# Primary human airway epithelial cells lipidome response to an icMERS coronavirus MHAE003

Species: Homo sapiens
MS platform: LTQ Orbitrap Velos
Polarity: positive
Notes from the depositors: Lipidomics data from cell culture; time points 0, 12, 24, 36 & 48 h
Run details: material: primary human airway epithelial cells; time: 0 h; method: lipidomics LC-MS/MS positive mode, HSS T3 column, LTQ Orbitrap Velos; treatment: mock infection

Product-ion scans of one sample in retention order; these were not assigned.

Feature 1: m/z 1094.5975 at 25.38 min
777.6077 / 100.0; 909.7673 / 63.6; 625.6180 / 46.1; 493.3997 / 36.7; 341.3067 / 11.4; 1077.8704 / 6.4; 1076.8671 / 3.7; 609.6202 / 2.5; 778.8724 / 2.5; 1075.9863 / 2.2

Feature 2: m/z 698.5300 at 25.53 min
310.2818 / 100.0; 309.2784 / 83.7; 311.2848 / 60.3; 283.2628 / 26.1; 583.4171 / 23.2; 133.0858 / 14.6; 117.0545 / 8.1; 515.3698 / 3.9; 134.0892 / 3.0; 578.5198 / 2.2

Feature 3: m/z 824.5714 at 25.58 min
227.2322 / 100.0; 807.7683 / 49.7; 171.1706 / 23.4; 227.9227 / 8.1; 806.9655 / 6.1; 487.4966 / 5.8; 431.3853 / 3.7; 199.1641 / 3.3; 309.3454 / 3.0; 531.5095 / 3.0

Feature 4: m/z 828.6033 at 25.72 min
171.1931 / 100.0; 811.7982 / 98.0; 810.8772 / 35.5; 303.3001 / 22.9; 271.3113 / 18.1; 489.4208 / 17.2; 741.6584 / 17.0; 643.8605 / 11.3; 490.4333 / 10.4; 743.6973 / 9.1

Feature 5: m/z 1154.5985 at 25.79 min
1138.0238 / 100.0; 1137.0820 / 73.3; 877.0146 / 70.3; 1139.2988 / 56.9; 1067.9717 / 41.9; 516.5269 / 33.3; 1095.0679 / 28.2; 309.3705 / 24.0; 845.7706 / 22.2; 1105.0529 / 17.8

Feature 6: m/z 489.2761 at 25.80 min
433.3873 / 100.0; 471.4856 / 28.7; 415.3904 / 14.2; 434.2203 / 7.7; 359.3306 / 5.7; 472.2176 / 2.6; 470.8343 / 2.2

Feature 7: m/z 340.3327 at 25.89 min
323.3222 / 100.0; 324.1490 / 15.1; 283.2490 / 14.0; 213.2279 / 11.9; 331.4109 / 10.6; 332.3121 / 10.2; 123.1146 / 9.9; 152.1670 / 8.7

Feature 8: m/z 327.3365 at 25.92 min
251.1566 / 100.0; 243.2653 / 57.2; 297.3532 / 26.5; 221.2547 / 16.9; 160.8612 / 15.4; 117.1029 / 14.9; 219.2709 / 14.6; 231.7957 / 13.7; 95.0544 / 12.7; 109.1451 / 12.6

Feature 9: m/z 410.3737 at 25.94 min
392.4799 / 100.0; 393.4289 / 31.9; 391.6642 / 13.2; 217.1017 / 12.1; 374.4311 / 10.0; 354.4034 / 5.3; 169.2195 / 4.9; 351.3661 / 4.8; 123.1412 / 4.5; 337.3980 / 3.6

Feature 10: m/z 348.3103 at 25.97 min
151.1105 / 100.0; 330.4072 / 54.8; 152.1694 / 50.8; 331.3567 / 27.1; 89.0599 / 12.4; 312.3406 / 8.9; 329.3843 / 4.4; 292.3224 / 3.9; 177.1812 / 3.5; 303.3409 / 3.3

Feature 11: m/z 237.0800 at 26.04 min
195.0359 / 100.0; 116.9680 / 92.3; 134.9785 / 10.6; 237.0835 / 5.3; 152.9891 / 3.5

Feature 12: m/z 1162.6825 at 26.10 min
199.1687 / 100.0; 227.1997 / 92.3; 200.1721 / 47.6; 228.2033 / 45.3; 106.9125 / 13.7; 993.3449 / 12.9; 247.7952 / 12.0; 549.5406 / 12.0; 1102.9860 / 11.7; 642.5786 / 11.1

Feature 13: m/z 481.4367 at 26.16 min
463.5652 / 100.0; 462.5385 / 28.2; 464.4026 / 18.5; 421.4421 / 13.4; 423.4507 / 13.1; 445.4813 / 11.3; 425.4450 / 10.6; 449.4149 / 9.6; 435.5168 / 9.1; 436.4801 / 7.5

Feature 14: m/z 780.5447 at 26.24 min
227.2753 / 100.0; 763.7126 / 60.3; 171.1701 / 36.7; 721.7136 / 15.0; 227.8941 / 9.3; 762.5972 / 8.3; 431.4241 / 5.6; 487.5922 / 5.0; 597.7078 / 3.3; 637.6890 / 2.1

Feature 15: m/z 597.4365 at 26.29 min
580.6225 / 100.0; 579.7028 / 14.9; 537.6707 / 2.9; 539.6046 / 2.7; 578.8727 / 2.0

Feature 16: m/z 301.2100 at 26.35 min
245.2594 / 100.0; 217.2036 / 79.8; 259.3058 / 46.0; 109.1215 / 30.3; 135.1122 / 19.6; 213.2635 / 19.2; 273.3076 / 15.6; 265.3169 / 14.3; 202.0343 / 12.5; 209.2553 / 12.0

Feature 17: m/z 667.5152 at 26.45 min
580.4096 / 100.0; 496.3522 / 77.0; 543.4019 / 22.0; 524.3493 / 18.2; 667.5245 / 14.6; 184.0727 / 10.0; 440.2886 / 7.6; 376.2593 / 6.8; 146.9815 / 5.5; 133.0856 / 3.8

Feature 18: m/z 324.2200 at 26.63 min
279.3106 / 100.0; 280.3440 / 24.5; 265.3040 / 17.5; 137.1445 / 16.0; 111.1477 / 11.7; 261.3012 / 9.9; 221.2682 / 9.8; 96.9228 / 9.2; 154.9260 / 9.2; 315.8477 / 7.6

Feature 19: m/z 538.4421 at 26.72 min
521.3670 / 100.0; 426.4785 / 85.7; 491.5977 / 44.0; 520.5067 / 33.7; 505.2785 / 26.0; 417.4874 / 10.0; 283.2083 / 7.6; 281.1331 / 5.9; 314.3117 / 5.9; 351.4320 / 4.8

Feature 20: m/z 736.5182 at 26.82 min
719.6211 / 100.0; 227.2635 / 96.7; 171.1777 / 39.9; 227.9920 / 12.6; 171.8019 / 6.4; 431.4669 / 4.4; 717.9888 / 2.5

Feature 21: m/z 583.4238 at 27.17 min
565.5645 / 100.0; 311.3616 / 84.5; 537.6047 / 46.6; 566.6552 / 42.3; 564.5497 / 37.1; 538.6362 / 36.3; 527.4977 / 26.7; 525.5895 / 21.9; 519.4506 / 21.8; 520.5428 / 20.3

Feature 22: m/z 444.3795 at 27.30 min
100.1114 / 100.0; 410.3214 / 76.3; 302.8965 / 76.0; 215.0343 / 73.8; 347.2108 / 73.1; 175.9524 / 73.1; 123.1151 / 71.3; 224.1086 / 71.0; 93.8933 / 69.5; 136.9953 / 67.9

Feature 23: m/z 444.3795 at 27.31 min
426.4433 / 100.0; 427.3853 / 56.0; 381.4413 / 16.2; 386.3478 / 13.9; 318.2803 / 13.7; 384.3793 / 13.7; 409.4635 / 7.8; 332.4083 / 6.3; 311.3878 / 6.2; 372.3997 / 5.8

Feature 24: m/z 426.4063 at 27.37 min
408.4467 / 100.0; 409.4108 / 66.7; 381.4120 / 29.1; 366.4540 / 15.0; 368.4505 / 11.8; 380.3925 / 9.3; 363.3595 / 8.3; 314.3674 / 7.4; 384.4108 / 5.6; 308.3781 / 4.6

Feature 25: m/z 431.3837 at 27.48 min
244.2140 / 100.0; 191.1943 / 6.3; 413.4678 / 5.9; 242.7977 / 4.0; 149.1581 / 3.9; 245.1962 / 3.6; 321.0764 / 3.4; 385.6850 / 2.7

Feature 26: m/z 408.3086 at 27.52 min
250.2821 / 100.0; 221.2662 / 96.5; 266.2574 / 78.8; 363.4024 / 54.2; 391.4778 / 50.7; 406.4753 / 37.4; 389.4779 / 22.0; 220.2237 / 15.6; 251.1008 / 11.0; 267.2129 / 7.3

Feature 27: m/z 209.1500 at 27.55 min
191.2052 / 100.0; 173.2207 / 64.3; 192.2220 / 11.1; 166.1968 / 6.9; 147.1645 / 5.7; 174.1108 / 5.4; 111.1322 / 4.9; 125.1591 / 4.3; 153.1690 / 4.0; 133.1161 / 3.6

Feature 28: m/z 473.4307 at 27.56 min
455.5150 / 100.0; 417.3649 / 98.5; 456.4228 / 57.0; 413.5052 / 34.2; 244.1280 / 30.7; 429.3593 / 17.1; 427.4980 / 13.7; 415.4318 / 12.5; 437.5300 / 11.0; 443.5077 / 10.2

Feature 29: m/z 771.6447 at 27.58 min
753.7780 / 100.0; 659.7551 / 47.4; 713.7788 / 44.9; 754.6290 / 38.3; 762.6152 / 35.1; 489.4572 / 26.9; 630.7937 / 25.6; 755.6978 / 23.5; 736.7548 / 20.2; 686.7344 / 18.4

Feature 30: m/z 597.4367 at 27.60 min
580.6051 / 100.0; 579.5955 / 55.1; 539.7370 / 13.9; 541.6446 / 11.4; 565.4872 / 11.0; 537.6550 / 10.2; 552.6426 / 8.4; 561.6158 / 8.2; 534.7136 / 6.4; 540.9932 / 5.5

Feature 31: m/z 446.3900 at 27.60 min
428.3579 / 100.0; 346.2431 / 76.5; 109.1014 / 75.6; 360.0304 / 50.6; 359.0312 / 43.9; 386.3490 / 40.2; 178.8482 / 35.2; 432.3337 / 32.9; 353.3065 / 31.8; 289.8847 / 31.1

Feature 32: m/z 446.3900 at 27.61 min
428.5054 / 100.0; 430.2411 / 79.2; 429.4165 / 63.9; 410.4862 / 18.8; 427.4533 / 15.4; 390.3730 / 12.9; 373.3942 / 8.1; 411.4611 / 7.6; 369.7272 / 5.2; 383.4470 / 5.0

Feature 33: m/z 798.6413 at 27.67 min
780.7643 / 100.0; 739.6976 / 37.2; 781.7854 / 30.4; 766.7755 / 29.5; 763.6713 / 26.7; 740.7009 / 20.4; 736.6227 / 18.2; 713.5426 / 17.5; 738.8412 / 16.9; 735.7310 / 16.1

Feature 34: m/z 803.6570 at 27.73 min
785.8307 / 100.0; 786.8240 / 50.7; 618.8477 / 42.2; 309.3228 / 33.6; 691.6873 / 28.1; 743.7705 / 23.9; 751.6155 / 22.6; 771.9080 / 19.8; 663.5714 / 18.8; 767.6621 / 18.8

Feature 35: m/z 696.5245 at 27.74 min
227.2643 / 100.0; 171.1881 / 45.1; 679.6950 / 12.6; 227.9202 / 8.6; 678.7255 / 4.0; 581.6974 / 3.9; 271.3113 / 2.2; 580.6284 / 2.2; 215.2301 / 2.0

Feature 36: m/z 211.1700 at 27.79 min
139.1551 / 100.0; 139.8578 / 31.1; 155.1302 / 8.1; 147.1462 / 6.5; 168.1003 / 6.1; 176.1680 / 3.9; 185.2241 / 3.6; 150.0776 / 3.6

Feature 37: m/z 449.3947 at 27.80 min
295.3185 / 100.0; 449.3963 / 55.6; 294.3152 / 21.1; 337.2703 / 10.6; 351.3221 / 5.9; 109.1010 / 4.4; 123.1168 / 4.0; 95.0855 / 3.1; 391.3520 / 2.1

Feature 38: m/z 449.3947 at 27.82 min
431.4883 / 100.0; 337.3614 / 66.0; 391.4587 / 16.9; 351.3664 / 16.1; 225.1978 / 13.2; 432.3939 / 13.2; 393.3496 / 11.4; 404.4365 / 5.7; 414.3469 / 4.5; 338.1007 / 4.4

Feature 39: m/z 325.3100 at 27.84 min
325.3076 / 100.0; 123.1168 / 34.2; 109.1012 / 29.4; 95.0856 / 25.6; 129.0910 / 19.8; 137.1323 / 18.2; 97.1012 / 17.6; 111.1168 / 14.6; 121.1011 / 12.5; 307.2990 / 11.9

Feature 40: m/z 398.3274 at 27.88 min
381.4571 / 100.0; 191.2012 / 3.9; 335.3771 / 2.9; 382.2766 / 2.7; 123.1406 / 2.3

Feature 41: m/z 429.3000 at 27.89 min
341.1664 / 100.0; 411.4935 / 68.3; 319.0764 / 39.1; 412.4718 / 31.8; 373.1902 / 19.8; 369.3531 / 16.0; 312.3402 / 9.1; 394.4346 / 8.4; 359.3072 / 6.9; 387.4756 / 6.7

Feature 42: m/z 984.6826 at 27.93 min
227.2840 / 100.0; 967.7946 / 48.5; 199.2061 / 17.1; 228.1015 / 5.6; 331.3610 / 5.1; 487.5182 / 5.1; 359.4262 / 4.6; 503.5564 / 4.5; 459.4568 / 4.4; 966.4177 / 3.7

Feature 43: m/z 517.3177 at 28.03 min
499.5765 / 100.0; 377.4045 / 23.3; 481.4113 / 22.4; 391.4050 / 19.8; 471.6603 / 18.2; 500.5296 / 17.7; 419.4895 / 17.5; 459.3379 / 13.2; 457.4380 / 10.6; 401.4750 / 8.7

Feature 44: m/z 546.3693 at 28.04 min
529.5648 / 100.0; 459.4094 / 45.6; 528.6720 / 44.4; 527.8969 / 29.3; 487.5027 / 12.1; 486.4665 / 10.5; 488.5659 / 9.6; 485.6820 / 8.8; 510.6158 / 7.8; 538.0547 / 6.9

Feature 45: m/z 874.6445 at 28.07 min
857.8383 / 100.0; 689.8810 / 16.9; 856.9603 / 7.5; 312.0633 / 5.4; 443.4361 / 5.1; 355.4365 / 3.0; 813.8154 / 2.7; 858.6426 / 2.4; 769.7595 / 2.1

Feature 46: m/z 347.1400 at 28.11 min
291.1375 / 100.0; 291.8474 / 6.2; 207.2433 / 4.8

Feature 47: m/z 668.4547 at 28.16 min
210.2452 / 100.0; 594.5972 / 12.2; 138.1220 / 10.9; 595.6940 / 7.9; 650.6686 / 5.2; 153.1542 / 2.6; 649.9642 / 2.5; 651.6667 / 2.4

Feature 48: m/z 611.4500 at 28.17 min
356.0697 / 100.0; 355.0693 / 71.9; 309.2784 / 42.5; 221.0837 / 24.4; 213.1480 / 19.4; 299.0611 / 17.0; 285.0093 / 16.0; 239.0947 / 15.9; 199.1324 / 15.3; 300.0615 / 14.2

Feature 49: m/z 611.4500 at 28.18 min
594.6274 / 100.0; 356.1935 / 35.7; 355.2050 / 25.6; 593.8710 / 10.8; 595.6908 / 6.5; 586.9952 / 6.3; 357.2020 / 4.7; 578.3199 / 3.4; 570.9434 / 3.2; 553.7184 / 3.1

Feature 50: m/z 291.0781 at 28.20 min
207.2566 / 100.0; 263.1790 / 86.2; 123.1358 / 79.8; 274.2995 / 69.1; 272.7083 / 54.2; 235.2727 / 45.3; 175.0847 / 44.4; 151.1569 / 37.6; 111.1298 / 32.5; 135.1808 / 30.7

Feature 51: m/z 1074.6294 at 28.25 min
833.6135 / 100.0; 549.4131 / 33.4; 1057.7704 / 17.1; 1056.6942 / 8.3; 1014.7627 / 5.5; 989.7114 / 5.2; 265.2796 / 4.6; 741.6848 / 4.3; 987.9933 / 3.8; 940.8795 / 3.8

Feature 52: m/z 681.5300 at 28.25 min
594.4253 / 100.0; 133.0858 / 61.1; 510.3688 / 25.5; 177.1119 / 24.7; 681.5375 / 17.3; 184.0728 / 12.7; 117.0909 / 7.5; 102.0676 / 7.4; 376.2592 / 5.3; 221.1394 / 5.3

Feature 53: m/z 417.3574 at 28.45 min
167.1545 / 100.0; 361.3304 / 80.0; 399.4678 / 35.0; 149.1231 / 20.0; 131.1131 / 15.1; 359.4105 / 6.2; 129.0634 / 5.6; 400.4490 / 3.3; 97.0969 / 2.9; 362.2476 / 2.0

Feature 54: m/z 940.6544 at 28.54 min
227.2592 / 100.0; 566.3757 / 60.0; 923.8546 / 45.2; 227.9605 / 12.8; 922.8677 / 8.3; 584.3914 / 6.5; 503.5938 / 4.7; 487.4811 / 4.5; 340.2072 / 3.8; 287.3464 / 3.2

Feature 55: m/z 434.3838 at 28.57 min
417.4914 / 100.0; 416.4948 / 45.5; 418.4987 / 4.4; 323.1723 / 4.3; 123.1665 / 3.7; 389.4326 / 3.6; 374.4634 / 3.2; 371.4060 / 3.1; 378.3901 / 3.1; 322.3044 / 2.2

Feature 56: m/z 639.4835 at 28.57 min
510.3688 / 100.0; 376.2596 / 33.1; 594.4258 / 32.1; 426.3114 / 19.0; 291.1940 / 14.8; 375.2513 / 13.9; 384.2281 / 11.2; 468.2851 / 5.6; 292.2017 / 5.5; 576.4160 / 3.0

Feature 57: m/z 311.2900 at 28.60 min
167.2006 / 100.0; 109.1421 / 69.8; 191.2170 / 54.2; 177.1855 / 36.9; 294.3227 / 36.0; 269.2355 / 33.1; 111.1043 / 29.3; 125.1282 / 28.1; 171.2083 / 14.7; 195.2445 / 13.1

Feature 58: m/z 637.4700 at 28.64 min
629.1642 / 100.0; 619.6656 / 7.7; 502.9387 / 6.8; 581.3831 / 6.4; 393.2242 / 5.3; 620.7385 / 3.1; 585.1119 / 2.8

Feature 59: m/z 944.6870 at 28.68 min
227.2469 / 100.0; 199.1824 / 40.7; 927.8812 / 21.1; 926.8784 / 10.8; 271.3218 / 5.8; 359.4263 / 5.5; 243.2508 / 5.1; 782.9127 / 3.5; 859.7494 / 3.2; 886.7329 / 2.7

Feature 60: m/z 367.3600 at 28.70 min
349.4251 / 100.0; 165.1729 / 14.5; 125.1351 / 7.1; 191.2365 / 6.7; 307.3642 / 6.1; 225.2707 / 5.3; 350.3593 / 5.2; 111.1398 / 4.9; 137.1550 / 4.8; 255.2370 / 3.5

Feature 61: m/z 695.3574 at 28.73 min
639.5873 / 100.0; 593.6572 / 76.2; 677.7358 / 70.7; 595.7411 / 42.8; 594.6337 / 42.3; 597.6780 / 26.6; 676.8121 / 16.3; 635.6920 / 16.2; 537.5692 / 15.1; 659.6827 / 14.6

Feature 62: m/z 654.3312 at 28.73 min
227.2002 / 100.0; 171.1377 / 99.2; 654.3395 / 75.8; 228.2039 / 72.3; 172.1413 / 51.2; 637.3034 / 20.8; 229.2056 / 16.5; 297.2777 / 8.5; 133.0860 / 6.9; 173.1436 / 5.3

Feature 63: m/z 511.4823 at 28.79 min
493.5402 / 100.0; 494.5791 / 37.6; 427.4043 / 37.1; 385.3280 / 25.8; 455.4186 / 23.0; 438.5221 / 21.4; 426.4918 / 15.0; 469.5042 / 12.9; 475.4817 / 12.7; 476.6825 / 11.9

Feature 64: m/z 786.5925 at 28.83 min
311.2945 / 100.0; 184.0733 / 40.4; 133.0860 / 10.1

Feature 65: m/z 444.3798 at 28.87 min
426.5214 / 100.0; 388.4734 / 58.2; 427.4786 / 49.1; 224.2411 / 10.1; 408.8097 / 7.9; 410.6954 / 4.9; 356.6806 / 4.3; 359.3498 / 3.8; 408.1093 / 3.8; 366.6919 / 3.5

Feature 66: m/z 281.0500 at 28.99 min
263.3280 / 100.0; 221.2462 / 23.7; 182.1689 / 12.3; 206.2521 / 11.5; 222.2729 / 8.7; 151.1868 / 6.0; 223.2817 / 4.6; 178.2184 / 3.7; 155.1731 / 3.6; 138.0704 / 3.5

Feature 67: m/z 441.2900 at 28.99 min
441.2914 / 100.0; 385.2292 / 94.6

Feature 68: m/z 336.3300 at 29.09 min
192.2129 / 100.0; 152.1768 / 92.5; 222.2763 / 67.4; 111.1530 / 57.6; 147.1785 / 50.1; 124.1513 / 45.7; 125.0504 / 34.9; 196.1892 / 34.5; 175.1649 / 34.5; 266.2433 / 33.3

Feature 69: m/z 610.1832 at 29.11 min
355.0695 / 100.0; 285.0095 / 28.5; 299.0615 / 22.2; 221.0840 / 22.1; 239.0945 / 15.3; 149.0447 / 14.1; 281.0508 / 11.8; 415.0360 / 10.3; 400.9844 / 9.3; 418.9948 / 7.4

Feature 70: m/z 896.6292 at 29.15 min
227.2560 / 100.0; 199.1693 / 52.4; 879.8463 / 30.5; 879.1184 / 7.6; 487.4360 / 5.2; 459.4252 / 4.1; 503.4767 / 3.6; 531.4594 / 3.3; 359.3539 / 2.9; 199.9691 / 2.3

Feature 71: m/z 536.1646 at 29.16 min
299.0614 / 100.0; 281.0509 / 55.5; 149.0447 / 52.2; 415.0360 / 35.8; 344.9760 / 25.6; 167.0552 / 18.3; 359.0282 / 14.3; 221.0838 / 10.6; 223.0630 / 9.2; 341.0170 / 7.1

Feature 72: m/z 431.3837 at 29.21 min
244.1643 / 100.0; 228.2129 / 50.1; 173.1736 / 20.4; 227.2009 / 16.6; 209.2451 / 11.8; 163.1509 / 9.7; 198.2083 / 9.2; 226.2767 / 8.8; 181.2157 / 7.3; 413.4964 / 7.0

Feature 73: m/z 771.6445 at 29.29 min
753.6710 / 100.0; 686.4814 / 35.3; 712.7129 / 33.5; 754.6300 / 29.6; 599.7621 / 23.8; 659.8049 / 18.8; 673.7358 / 18.7; 630.8298 / 17.5; 712.0432 / 17.1; 711.2213 / 16.0

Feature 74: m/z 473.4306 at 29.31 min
455.4133 / 100.0; 456.4201 / 61.2; 417.3403 / 45.3; 415.4880 / 19.1; 244.0514 / 14.2; 413.4086 / 12.3; 399.3785 / 10.6; 225.2502 / 6.7; 389.4252 / 6.5; 438.5133 / 6.5

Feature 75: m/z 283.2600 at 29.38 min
266.0514 / 100.0; 199.1983 / 72.7; 227.2169 / 56.6; 157.1773 / 35.4; 247.9901 / 24.9; 143.1806 / 21.4; 199.8790 / 10.2; 185.8636 / 8.1; 214.0321 / 6.1; 97.0755 / 5.5

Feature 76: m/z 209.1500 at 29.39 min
191.1850 / 100.0; 149.1437 / 17.9; 163.2110 / 14.0; 192.1210 / 9.8; 147.1750 / 7.0; 167.0995 / 5.8; 181.1891 / 4.8; 152.1819 / 4.8; 81.0434 / 3.8; 111.1266 / 3.6

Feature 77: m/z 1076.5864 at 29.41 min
1059.8063 / 100.0; 759.5623 / 22.9; 909.7073 / 22.8; 1041.7939 / 20.8; 625.5732 / 15.4; 741.6531 / 13.3; 1003.7209 / 9.3; 775.5831 / 9.0; 755.6377 / 8.5; 341.3067 / 6.8

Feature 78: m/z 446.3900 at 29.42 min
430.2809 / 100.0; 226.2413 / 43.3; 373.3696 / 35.7; 383.4507 / 18.7; 320.3955 / 18.3; 427.6845 / 13.1; 372.1133 / 9.8; 431.3005 / 9.1; 411.4693 / 9.0; 317.3790 / 7.6

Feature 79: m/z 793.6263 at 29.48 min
775.8068 / 100.0; 455.4386 / 55.2; 608.7076 / 40.8; 776.7992 / 23.9; 749.7228 / 22.9; 459.5120 / 21.6; 757.8451 / 21.6; 621.7212 / 20.2; 708.5170 / 19.6; 431.4797 / 18.8

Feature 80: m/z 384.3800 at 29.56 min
367.3404 / 100.0; 337.3065 / 16.1; 103.1220 / 11.8; 175.1828 / 9.1; 328.3499 / 6.0; 368.3807 / 4.4; 300.2496 / 4.3; 312.3861 / 2.6

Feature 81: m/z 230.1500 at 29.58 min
213.2462 / 100.0; 213.8694 / 4.1; 167.1893 / 3.2; 210.2461 / 3.0; 194.1311 / 3.0

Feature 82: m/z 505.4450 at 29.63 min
393.4778 / 100.0; 281.3529 / 27.8; 394.4326 / 2.9; 488.5208 / 2.3

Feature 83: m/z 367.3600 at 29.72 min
109.0616 / 100.0; 350.3373 / 85.5; 125.1432 / 62.4; 95.1171 / 51.1; 332.2776 / 31.7

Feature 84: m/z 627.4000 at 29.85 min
227.2709 / 100.0; 228.2582 / 38.5; 609.7106 / 34.6; 569.5737 / 12.3; 564.7363 / 11.1; 610.6899 / 9.9; 514.6246 / 8.1; 571.6302 / 8.1; 542.3503 / 7.7; 567.5305 / 7.7

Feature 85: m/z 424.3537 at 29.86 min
377.4536 / 100.0; 406.4825 / 38.3; 407.4970 / 13.5; 339.3393 / 10.8; 368.4057 / 8.2; 379.4565 / 6.6; 405.4802 / 2.8; 140.1837 / 2.5

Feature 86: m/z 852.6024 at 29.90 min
835.8419 / 100.0; 834.9916 / 17.4; 227.9861 / 11.1; 459.4881 / 10.5; 531.6327 / 6.9; 503.4894 / 3.8; 834.2710 / 3.6; 653.7008 / 3.1; 793.8199 / 3.0; 243.3022 / 2.9

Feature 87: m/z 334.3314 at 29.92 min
318.9480 / 100.0; 233.2918 / 82.2; 139.1483 / 73.2; 274.3154 / 59.9; 115.1305 / 57.5; 190.2121 / 52.4; 222.9962 / 47.0

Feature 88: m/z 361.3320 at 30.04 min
137.0867 / 100.0; 119.0901 / 39.7; 343.3998 / 28.9; 305.1902 / 27.8; 287.2761 / 21.9; 225.2692 / 16.4; 269.3166 / 13.7; 101.0495 / 13.5; 325.4031 / 12.3; 89.0929 / 8.5

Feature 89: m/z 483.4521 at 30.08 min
465.5703 / 100.0; 466.4731 / 42.8; 425.5220 / 20.5; 427.5231 / 16.8; 255.2986 / 15.7; 464.8025 / 13.3; 227.2868 / 8.9; 439.5277 / 7.4; 441.4869 / 7.1; 467.4601 / 5.8

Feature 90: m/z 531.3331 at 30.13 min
475.2597 / 100.0; 309.1609 / 16.3; 418.2909 / 15.6; 441.2578 / 6.4; 443.2342 / 5.9; 300.9083 / 5.6; 419.1960 / 5.4; 106.9097 / 3.1; 170.8873 / 3.1; 506.3037 / 3.1

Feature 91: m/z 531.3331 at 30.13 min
475.4492 / 100.0; 513.6046 / 15.0; 476.3849 / 5.5; 474.4954 / 5.1; 512.8738 / 5.1; 471.3621 / 4.8; 495.4566 / 4.3; 514.5769 / 3.6; 473.4811 / 2.9; 419.3898 / 2.7

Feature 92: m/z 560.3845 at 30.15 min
473.5130 / 100.0; 542.6298 / 84.7; 543.5490 / 72.6; 541.6427 / 31.9; 515.6705 / 18.3; 497.4673 / 16.9; 525.6714 / 13.5; 499.5912 / 13.4; 502.6090 / 13.0; 514.9920 / 10.9

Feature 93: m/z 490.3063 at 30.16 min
472.4568 / 100.0; 473.4165 / 30.1; 434.3376 / 12.6; 471.5604 / 9.3; 455.4178 / 8.2; 416.3620 / 6.4; 445.5441 / 5.9; 430.5215 / 4.9; 432.5205 / 4.4; 454.3484 / 2.9

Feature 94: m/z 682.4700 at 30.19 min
210.1797 / 100.0; 670.7706 / 17.2; 210.8165 / 7.4; 664.6948 / 4.5; 671.4424 / 3.6; 138.0842 / 3.4; 153.1585 / 3.1; 597.4658 / 2.5; 665.4421 / 2.4; 503.0208 / 2.3

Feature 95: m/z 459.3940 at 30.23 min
403.4136 / 100.0; 441.5279 / 98.8; 442.5154 / 49.0; 333.3650 / 30.1; 399.4021 / 20.1; 375.4346 / 9.2; 339.4135 / 8.1; 413.8274 / 6.4; 440.7144 / 6.3; 195.2447 / 5.5

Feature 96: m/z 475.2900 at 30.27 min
419.2246 / 100.0; 418.2220 / 27.3; 475.2861 / 27.1; 363.1613 / 19.9; 362.1591 / 10.1; 361.1557 / 2.6

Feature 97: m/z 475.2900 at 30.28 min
419.3881 / 100.0; 418.4225 / 86.9; 458.5224 / 24.4; 417.4239 / 13.5; 420.0958 / 8.2

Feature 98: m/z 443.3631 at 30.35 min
426.4617 / 100.0; 425.4714 / 38.7; 317.3949 / 23.4; 387.4004 / 13.7; 223.2204 / 8.4; 383.3823 / 5.4; 385.3586 / 3.6; 205.1933 / 3.1; 285.2728 / 2.9; 191.2378 / 2.6

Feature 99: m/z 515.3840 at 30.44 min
497.5180 / 100.0; 498.4886 / 53.3; 459.5350 / 38.2; 455.4376 / 23.7; 479.5010 / 12.3; 456.5072 / 10.5; 389.4271 / 9.6; 469.4886 / 8.2; 470.5477 / 7.4; 441.7014 / 6.7

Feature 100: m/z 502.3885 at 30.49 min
195.1375 / 100.0; 292.2010 / 9.2; 109.1011 / 7.6; 309.2756 / 5.9; 331.1894 / 5.0; 123.0809 / 4.0; 151.1481 / 3.7; 295.1446 / 3.6; 194.9666 / 3.4; 134.0857 / 3.2
